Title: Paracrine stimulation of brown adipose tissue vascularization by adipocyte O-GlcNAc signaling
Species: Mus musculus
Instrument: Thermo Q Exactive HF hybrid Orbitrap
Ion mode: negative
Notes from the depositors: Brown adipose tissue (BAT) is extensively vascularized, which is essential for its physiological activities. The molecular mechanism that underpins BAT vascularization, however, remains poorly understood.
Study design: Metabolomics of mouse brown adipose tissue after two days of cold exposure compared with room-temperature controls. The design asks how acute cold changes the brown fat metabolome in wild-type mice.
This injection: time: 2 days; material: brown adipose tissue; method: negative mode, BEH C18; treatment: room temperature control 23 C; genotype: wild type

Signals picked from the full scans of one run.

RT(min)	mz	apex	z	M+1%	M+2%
1.10	333.0937	1.2e4	-	-	-
1.10	70.2602	1.2e4	-	-	-
1.11	115.0401	1.2e5	1	5	-
1.11	124.0404	6.8e4	-	-	-
1.11	374.1567	4.3e4	1	17	-
1.11	341.0390	2.8e4	-	-	-
1.11	76.5158	2.3e4	-	-	-
1.11	454.1133	2.2e4	-	-	-
1.11	231.1348	2.2e4	-	-	-
1.11	245.0863	1.6e4	-	-	-
1.11	307.0550	1.5e4	-	-	-
1.11	258.1343	1.4e4	-	-	-
1.11	204.0414	1.2e4	-	-	-
1.11	269.0584	1.2e4	-	-	-
1.12	96.9696	1.8e5	-	-	-
1.12	333.0574	2.2e4	-	-	-
1.12	164.9571	1.2e4	-	-	-
1.12	82.0298	1.2e4	-	-	-
1.13	198.0748	5.9e4	1	9	-
1.13	260.0449	4.5e4	1	13	-
1.15	191.0198	9.1e4	-	-	-
1.15	88.0404	6.8e4	-	-	-
1.15	244.0996	1.5e4	-	-	-
1.16	134.1096	8.3e4	1	9	-
1.16	130.0903	6.5e4	-	-	-
1.16	201.0936	1.4e4	-	-	-
1.16	133.1092	1.3e4	-	-	-
1.19	254.0799	2.7e4	-	-	-
1.19	305.0471	1.4e4	-	-	-
1.19	201.1245	1.2e4	-	-	-
1.21	126.0020	8.2e4	1	5	5
1.21	169.9918	6.1e4	-	-	-
1.21	263.0437	1.6e4	-	-	-
1.21	218.0973	1.3e4	-	-	-
1.22	281.0988	9.3e4	1	11	-
1.22	166.0510	2.4e4	-	-	-
1.22	220.1074	1.7e4	-	-	-
1.22	215.0649	1.3e4	-	-	-
1.22	162.9400	1.2e4	-	-	-
1.22	437.2138	1.1e4	-	-	-
1.23	103.0401	5.2e4	-	-	-
1.24	101.0244	1.0e5	-	-	-
1.24	128.0177	1.2e4	-	-	-
1.25	119.9470	2.8e4	-	-	-
1.26	200.9653	1.9e4	-	-	-
1.26	145.0507	1.7e4	-	-	-
1.27	75.0087	2.5e5	-	-	-
1.28	242.9433	1.2e4	-	-	-
1.32	116.0718	1.2e5	-	-	-
1.34	122.0248	1.1e5	-	-	-
1.35	138.0562	1.7e4	-	-	-
1.36	99.9258	1.9e4	-	-	-
1.36	129.9759	1.6e4	-	-	-
1.37	96.9696	9.5e4	-	-	-
1.37	87.0087	3.4e4	-	-	-
1.38	279.0984	6.2e4	1	15	-
1.39	261.0878	2.5e4	1	14	-
1.40	164.9273	1.2e4	-	-	-
1.42	146.9614	4.0e4	-	-	-
1.42	187.1088	1.5e4	-	-	-
1.44	112.9857	1.1e5	-	-	-
1.44	101.0244	1.0e5	-	-	-
1.45	145.0507	1.5e4	-	-	-
1.45	122.0248	1.1e5	-	-	-
1.45	133.1063	9.0e4	-	-	-
1.46	116.0717	1.1e5	-	-	-
1.46	227.0673	2.0e4	1	14	-
1.50	116.0718	1.0e5	-	-	-
1.50	119.0363	1.3e4	-	-	-
1.52	145.0507	1.6e4	-	-	-
1.53	101.0244	1.1e5	-	-	-
1.54	135.0313	2.4e4	-	-	-
1.54	262.1294	1.4e4	-	-	-
1.54	159.0107	1.2e4	-	-	-
1.56	202.1085	6.0e4	-	-	-
1.56	476.0929	2.2e4	1	18	-
1.57	292.1399	1.3e5	1	14	-
1.59	122.0248	1.1e5	-	-	-
1.59	179.0561	1.5e4	-	-	-
1.59	134.0473	4.6e4	1	7	-
1.59	135.0313	3.1e4	-	-	-
1.60	145.0507	1.5e4	-	-	-
1.61	87.0087	3.4e4	-	-	-
1.61	267.0647	1.2e4	-	-	-
1.62	158.9787	8.5e4	-	-	-
1.67	116.0718	1.0e5	-	-	-
1.67	267.0646	2.2e4	-	-	-
1.67	145.0507	1.7e4	-	-	-
1.67	351.0348	1.3e4	-	-	-
1.68	122.0248	1.0e5	-	-	-
1.68	268.0706	3.3e4	-	-	-
1.68	365.0502	3.3e4	1	12	-
1.68	295.1588	2.9e4	-	-	-
1.68	357.0687	2.2e4	1	15	-
1.68	619.1084	1.4e4	1	23	-
1.69	116.0717	1.0e5	-	-	-
1.69	303.0500	5.5e4	1	14	31
1.69	535.1535	5.4e4	1	23	8
1.69	335.0608	5.3e4	1	13	-
1.69	135.0314	4.5e4	-	-	-
1.69	352.0510	2.9e4	1	21	-
1.69	557.1368	1.8e4	-	-	-
1.69	205.1272	1.3e4	-	-	-
1.70	330.0691	2.8e5	1	11	2
1.70	133.1063	7.5e4	-	-	-
1.70	397.0313	4.4e4	1	13	-
1.70	355.1357	2.4e4	-	-	-
1.70	325.0320	1.5e4	-	-	-
1.71	161.0457	9.1e4	-	-	-
1.72	101.0244	1.0e5	-	-	-
1.72	158.9788	9.4e4	1	4	-
1.72	267.0656	1.6e4	-	-	-
1.73	87.0087	3.4e4	-	-	-
1.73	381.0537	1.9e4	1	26	-
1.74	124.0404	6.0e4	-	-	-
1.76	105.0193	5.3e4	-	-	-
1.78	130.9837	2.2e4	-	-	-
1.78	145.0507	1.4e4	-	-	-
1.79	116.0717	9.4e4	-	-	-
1.79	179.0561	1.4e4	-	-	-
1.80	158.9788	1.1e5	1	14	-
1.80	101.0244	9.4e4	-	-	-
1.82	112.9857	8.8e4	-	-	-
1.83	130.0874	2.4e5	-	-	-
1.83	158.9787	1.1e5	1	3	-
1.83	282.0841	4.7e4	-	-	-
1.84	116.0718	8.2e4	-	-	-
1.84	179.0561	1.4e4	-	-	-
1.86	122.0248	1.1e5	-	-	-
1.86	190.0543	3.2e4	1	12	-
1.93	101.0244	9.0e4	-	-	-
1.94	158.9787	9.4e4	-	-	-
1.94	130.0874	2.1e5	-	-	-
1.94	126.9051	1.6e5	-	-	-
1.94	116.0718	8.9e4	-	-	-
1.94	124.0405	6.2e4	-	-	-
1.94	179.0561	1.5e4	-	-	-
1.95	122.0248	1.1e5	-	-	-
1.97	116.0717	8.3e4	-	-	-
1.98	131.0714	1.0e5	1	8	-
2.01	122.0248	1.0e5	-	-	-
2.01	145.0507	1.5e4	-	-	-
2.02	88.9880	1.5e5	-	-	-
2.02	288.9362	1.8e4	-	-	-
2.02	101.0244	1.0e5	-	-	-
2.03	112.9857	9.1e4	-	-	-
2.03	304.9138	2.4e4	-	-	-
2.10	129.9759	2.9e4	-	-	-
2.11	306.9254	2.6e4	-	-	-
2.12	208.9364	1.2e4	-	-	-
2.13	124.0404	6.0e4	-	-	-
2.17	145.0507	1.6e4	-	-	-
2.19	237.0913	7.6e4	-	-	-
2.22	662.1586	2.1e5	1	23	8
2.22	684.1429	1.7e4	1	33	-
2.23	700.1058	1.3e4	1	23	-
2.24	116.0717	7.9e4	-	-	-
2.24	330.5749	1.6e4	-	-	-
2.25	242.9433	1.4e4	-	-	-
2.26	101.0244	9.4e4	-	-	-
2.26	179.0561	1.4e4	-	-	-
2.27	112.9857	8.7e4	-	-	-
2.29	190.0544	2.6e4	-	-	-
2.30	124.0405	6.6e4	-	-	-
2.31	147.0453	1.4e5	-	-	-
2.31	320.0733	1.2e4	-	-	-
2.33	151.0263	3.6e4	-	-	-
2.33	145.0507	1.8e4	-	-	-
2.33	173.0981	1.7e4	-	-	-
2.33	173.0975	1.5e4	-	-	-
2.33	122.0248	1.3e5	-	-	-
2.35	287.0819	1.2e4	-	-	-
2.36	389.0882	1.2e4	-	-	-
2.37	147.0453	2.3e5	-	-	-
2.37	101.0244	1.0e5	-	-	-
2.37	116.0717	9.6e4	-	-	-
2.37	161.0457	8.8e4	-	-	-
2.38	164.0665	2.0e4	-	-	-
2.38	179.0561	1.7e4	-	-	-
2.38	164.0782	1.2e4	-	-	-
2.39	164.0677	5.0e4	-	-	-
2.39	173.0973	2.5e4	-	-	-
2.39	233.0123	1.2e4	-	-	-
2.39	311.0196	1.3e4	-	-	-
2.40	346.0557	1.1e5	1	12	-
2.40	294.0293	8.7e4	1	12	-
2.40	191.0197	5.2e4	1	8	-
2.40	278.0517	2.9e4	-	-	-
2.40	100.9336	2.6e4	-	-	-
2.40	219.0144	2.1e4	-	-	-
2.40	115.9208	2.1e4	-	-	-
2.40	413.1028	1.7e4	1	24	-
2.40	257.0487	1.3e4	-	-	-
2.40	174.0988	1.3e4	-	-	-
2.41	130.9923	1.2e5	-	-	-
2.41	156.0755	1.0e5	-	-	-
2.41	188.9863	3.5e4	-	-	-
2.41	115.0037	1.8e4	-	-	-
2.41	171.0953	1.2e4	-	-	-
2.42	232.0589	5.2e4	1	14	-
2.42	252.0545	5.1e4	1	8	-
2.42	145.0507	1.8e4	-	-	-
2.42	306.0577	1.5e4	-	-	-
2.42	422.1331	1.4e4	-	-	-
2.42	246.9939	1.2e4	-	-	-
2.43	130.0874	1.8e5	-	-	-
2.43	112.9857	9.7e4	-	-	-
2.43	249.0490	3.9e4	1	11	-
2.43	170.0824	3.8e4	1	11	-
2.43	303.0596	3.4e4	-	-	-
2.43	134.8948	2.5e4	-	-	-
2.43	241.0891	2.2e4	-	-	-
2.43	258.0791	1.5e4	-	-	-
2.43	355.1986	1.5e4	-	-	-
2.43	397.1255	1.2e4	-	-	-
2.43	481.0900	1.2e4	-	-	-
2.43	406.1555	1.2e4	-	-	-
2.44	122.0248	1.3e5	-	-	-
2.44	164.0686	3.2e4	-	-	-
2.44	362.0170	1.8e4	1	15	-
2.44	135.0313	1.2e4	-	-	-
2.45	383.1142	1.6e5	1	13	3
2.45	446.1097	2.2e4	1	15	-
2.48	75.0087	1.4e5	-	-	-
2.48	101.0244	1.0e5	-	-	-
2.48	129.0558	2.3e4	-	-	-
2.48	368.0460	1.3e4	-	-	-
2.52	112.9857	1.0e5	1	3	-
2.52	179.0561	1.7e4	-	-	-
2.53	116.0717	8.8e4	-	-	-
2.53	158.9787	8.4e4	-	-	-
2.53	99.9258	2.5e4	-	-	-
2.56	122.0248	1.2e5	-	-	-
2.56	126.9051	1.0e5	-	-	-
2.58	288.9362	1.9e4	-	-	-
2.59	146.9614	5.7e4	-	-	-
2.59	281.1075	5.5e4	1	14	-
2.59	357.0890	4.9e4	-	-	-
2.59	145.0507	1.6e4	-	-	-
2.60	202.0543	1.5e4	-	-	-
2.62	112.9857	1.0e5	-	-	-
2.62	220.0648	1.5e4	-	-	-
2.63	263.0969	5.3e4	1	15	-
2.63	191.9463	5.1e4	-	-	-
2.63	188.0929	1.3e4	-	-	-
2.63	430.1943	1.2e4	-	-	-
2.63	175.9687	1.2e4	-	-	-
2.63	321.9041	1.2e4	-	-	-
2.65	304.9138	3.5e4	-	-	-
2.65	208.9364	1.6e4	-	-	-
2.66	75.0087	1.2e5	-	-	-
2.67	129.9759	3.3e4	-	-	-
2.67	102.9568	1.5e4	-	-	-
2.67	164.9273	2.4e4	-	-	-
2.67	242.9433	2.4e4	-	-	-
2.69	145.0507	1.7e4	-	-	-
2.70	99.9258	2.5e4	-	-	-
2.71	241.0829	1.5e5	1	9	-
2.71	112.9857	1.1e5	-	-	-
2.71	287.0882	1.0e5	1	11	-
2.71	304.0785	6.5e4	1	14	-
2.71	277.0594	6.3e4	1	12	28
2.72	991.2134	4.1e4	1	35	19
2.72	172.9914	2.6e5	-	-	-
2.72	116.0717	8.6e4	-	-	-
2.72	158.0824	3.3e4	-	-	-
2.72	402.0692	1.9e4	2	28	-
2.72	805.1489	1.8e4	-	-	-
2.75	257.9688	2.8e4	-	-	-
2.76	182.0460	1.5e5	1	10	-
2.76	178.0510	7.0e4	-	-	-
2.76	138.0561	1.5e4	-	-	-
2.77	187.0976	1.1e5	1	9	-
2.77	432.1032	4.9e4	1	16	7
2.77	243.0806	1.5e4	-	-	-
2.77	292.1188	1.2e4	-	-	-
2.78	129.0558	6.5e4	-	-	-
2.78	93.0346	2.9e4	-	-	-
2.79	137.0245	1.2e5	-	-	-
2.80	296.0998	2.5e4	1	14	-
2.81	202.0180	3.0e4	-	-	-
2.81	145.0507	1.7e4	-	-	-
2.84	411.1020	1.3e4	-	-	-
2.85	164.0718	2.3e5	1	9	-
2.85	335.1546	1.7e5	1	6	-
2.85	236.0927	1.2e5	1	10	-
2.85	112.9857	1.1e5	-	-	-
2.85	101.0244	1.0e5	-	-	-
2.85	245.1228	4.7e4	-	-	-
2.85	389.1201	4.2e4	1	19	-
2.85	394.1118	2.4e4	1	19	-
2.85	398.1502	2.0e4	-	-	-
2.85	278.1031	1.3e4	-	-	-
2.85	320.0451	1.2e4	-	-	-
2.85	403.1420	1.2e4	-	-	-
2.86	124.0405	6.5e4	-	-	-
2.86	180.0667	1.3e4	-	-	-
2.86	334.1512	1.2e4	-	-	-
2.86	173.1020	8.8e4	-	-	-
2.88	312.0948	1.5e5	1	12	-
2.88	134.0473	6.0e4	1	6	-
2.88	266.0892	2.0e4	-	-	-
2.89	116.0717	8.6e4	-	-	-
2.89	302.0660	5.6e4	1	11	35
2.89	329.0850	5.1e4	1	14	-
2.89	571.1312	3.7e4	1	21	-
2.90	145.9418	2.2e4	-	-	-
2.90	251.0784	1.9e4	-	-	-
2.92	338.0718	6.3e4	1	16	-
2.92	296.1137	4.5e4	1	21	-
2.92	121.0816	2.5e4	-	-	-
2.92	120.0757	2.5e4	-	-	-
2.92	305.1439	1.9e4	-	-	-
2.92	406.0593	1.7e4	-	-	-
2.92	355.0619	1.7e4	-	-	-
2.92	359.1094	1.6e4	-	-	-
2.92	292.0751	1.3e4	-	-	-
2.92	322.0942	1.9e4	-	-	-
2.92	179.0562	1.8e4	-	-	-
2.92	159.0300	1.4e4	-	-	-
2.94	209.9899	2.8e5	1	5	8
2.94	122.0248	1.3e5	-	-	-
2.94	221.0930	7.7e4	1	16	-
2.94	501.1870	4.8e4	1	25	-
2.94	165.0558	1.7e4	-	-	-
2.94	518.1771	1.7e4	1	24	-
2.94	485.2097	1.6e4	1	43	-
2.94	404.1045	1.3e4	-	-	-
2.94	260.1273	1.2e4	-	-	-
2.94	506.1335	1.2e4	-	-	-
2.94	293.0913	2.0e5	1	12	-
2.94	276.1011	1.2e5	1	13	-
2.94	455.1907	3.7e4	1	20	-
2.94	648.3270	2.8e4	1	36	-
2.94	328.0727	2.4e4	-	-	-
2.94	277.1174	2.2e4	-	-	-
2.94	235.1087	1.7e4	-	-	-
2.94	472.2180	1.3e4	-	-	-
2.94	679.2813	1.2e4	-	-	-
2.96	439.2170	2.0e5	1	24	4
2.96	212.0022	1.8e5	1	8	5
2.96	417.2351	1.7e5	1	23	-
2.96	266.0723	7.4e4	1	11	35
2.96	664.3043	4.9e4	1	32	-
2.96	222.0262	4.1e4	-	-	-
2.96	271.0754	3.4e4	-	-	-
2.96	146.0915	2.7e4	-	-	-
2.96	208.3167	2.0e4	-	-	-
2.96	145.0507	1.6e4	-	-	-
2.96	670.3216	1.5e4	-	-	-
2.96	895.4102	1.3e4	1	48	-
2.96	230.0958	1.2e4	-	-	-
2.97	130.0874	1.6e5	-	-	-
2.97	191.0198	8.0e4	1	5	-
2.97	120.0757	7.4e4	-	-	-
2.97	116.9286	7.2e4	-	-	-
2.97	96.9696	7.1e4	-	-	-
2.97	124.0074	6.8e4	-	-	-
2.97	121.0820	6.6e4	1	8	-
2.97	429.1988	4.3e4	1	23	-
2.97	100.9336	3.7e4	-	-	-
2.97	438.2107	2.7e4	-	-	-
2.97	257.0487	2.6e4	1	18	-
2.97	164.1242	2.5e4	-	-	-
2.97	423.2433	2.3e4	1	23	-
2.97	253.0684	2.3e4	-	-	-
2.97	134.8948	2.1e4	-	-	-
2.97	264.0491	2.0e4	-	-	-
2.97	416.2287	2.0e4	-	-	-
2.97	244.0904	1.9e4	-	-	-
2.97	180.0337	1.8e4	-	-	-
2.97	203.0759	1.4e4	-	-	-
2.97	133.9918	1.3e4	-	-	-
2.97	208.9849	1.3e4	-	-	-
2.97	685.6380	1.3e4	-	-	-
2.97	208.3186	1.2e4	-	-	-
2.97	231.0443	7.6e4	1	7	-
2.97	412.2038	7.0e4	1	19	-
2.97	116.0506	4.5e4	-	-	-
2.97	659.2731	3.2e4	1	33	-
2.97	133.0143	2.9e4	-	-	-
2.97	308.0985	2.6e4	-	-	-
2.97	110.9758	2.3e4	-	-	-
2.97	207.9105	2.0e4	-	-	-
2.97	643.2952	1.3e4	-	-	-
2.98	434.1856	9.3e4	1	28	-
2.98	206.1015	1.9e4	-	-	-
2.98	160.9356	1.3e4	-	-	-
2.98	292.0852	1.1e4	-	-	-
2.98	112.9373	1.1e4	-	-	-
2.99	101.0244	1.1e5	-	-	-
2.99	611.1387	4.4e4	1	24	-
2.99	496.1557	3.0e4	1	19	-
2.99	450.1596	1.8e4	-	-	-
2.99	276.0545	1.5e4	-	-	-
2.99	212.1038	1.5e4	-	-	-
2.99	195.0510	1.2e4	-	-	-
2.99	78.9590	1.2e4	-	-	-
3.00	161.0457	1.0e5	-	-	-
3.00	116.0506	5.6e4	-	-	-
